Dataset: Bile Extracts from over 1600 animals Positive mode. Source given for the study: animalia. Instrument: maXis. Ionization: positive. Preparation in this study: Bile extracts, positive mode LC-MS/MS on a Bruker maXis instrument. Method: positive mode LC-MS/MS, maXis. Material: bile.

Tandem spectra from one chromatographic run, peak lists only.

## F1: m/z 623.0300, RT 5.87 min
Intense [above 25% of base peak]	477.989,540.009,558.015,623.030
Moderate [5-25%]	204.974,331.954,353.964,393.972,413.977,415.973,455.985,457.987,475.985,541.013

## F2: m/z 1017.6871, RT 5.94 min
Intense [above 25% of base peak]	184.075,496.338,522.354
Moderate [5-25%]	104.109,185.079,459.249,497.338,518.321,519.324,523.353,544.338,1017.687
Faint [below 5%]	460.257,478.333

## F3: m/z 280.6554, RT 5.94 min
Intense [above 25% of base peak]	125.003,184.074,240.098
Moderate [5-25%]	104.105,149.019,150.041,161.141,172.958,181.029,185.079,190.969,216.973,239.986,240.028

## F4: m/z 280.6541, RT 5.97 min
Intense [above 25% of base peak]	184.076,240.102
Moderate [5-25%]	104.109,107.085,139.034,181.028,185.082,190.959,210.095,216.977,228.991,241.112,246.993,258.043

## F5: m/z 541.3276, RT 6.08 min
Intense [above 25% of base peak]	104.110,485.262
Moderate [5-25%]	146.984,184.075,339.290,486.266
Faint [below 5%]	485.131

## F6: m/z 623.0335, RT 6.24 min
Intense [above 25% of base peak]	184.074,393.969,477.985,540.005,558.017,623.033
Moderate [5-25%]	283.018,331.951,351.961,413.979,415.976,455.985,475.995,541.010

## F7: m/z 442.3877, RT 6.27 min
Intense [above 25% of base peak]	383.318,442.391
Moderate [5-25%]	144.104,184.073,299.304
Faint [below 5%]	113.136,133.105,162.112,199.146,241.167,381.283,382.297,384.324,440.362

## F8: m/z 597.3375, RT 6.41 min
Intense [above 25% of base peak]	184.077,421.302,439.322
Moderate [5-25%]	145.105,163.004,199.026,257.092,301.141,403.289,421.231,422.309,423.307,440.272,440.320

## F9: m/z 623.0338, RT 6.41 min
Intense [above 25% of base peak]	184.074,477.987,540.005,558.021,623.032
Moderate [5-25%]	289.944,331.958,351.960,393.967,413.977,415.966,455.981,475.994,541.004

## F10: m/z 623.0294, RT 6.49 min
Intense [above 25% of base peak]	184.074,393.968,477.989,540.004,558.014,623.032
Moderate [5-25%]	165.095,331.948,351.962,413.978,415.975,455.989,475.991,541.010

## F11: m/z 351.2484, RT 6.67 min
Intense [above 25% of base peak]	184.074,264.267,336.289
Moderate [5-25%]	125.007,265.266,266.286,294.278,351.249
Faint [below 5%]	121.094,126.087,135.002,151.102,208.209,266.233

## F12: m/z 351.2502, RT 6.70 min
Intense [above 25% of base peak]	184.074,264.273,336.287
Moderate [5-25%]	125.002,185.074,265.276,266.263,266.288,294.274
Faint [below 5%]	96.076,201.091,208.184,265.236,280.236
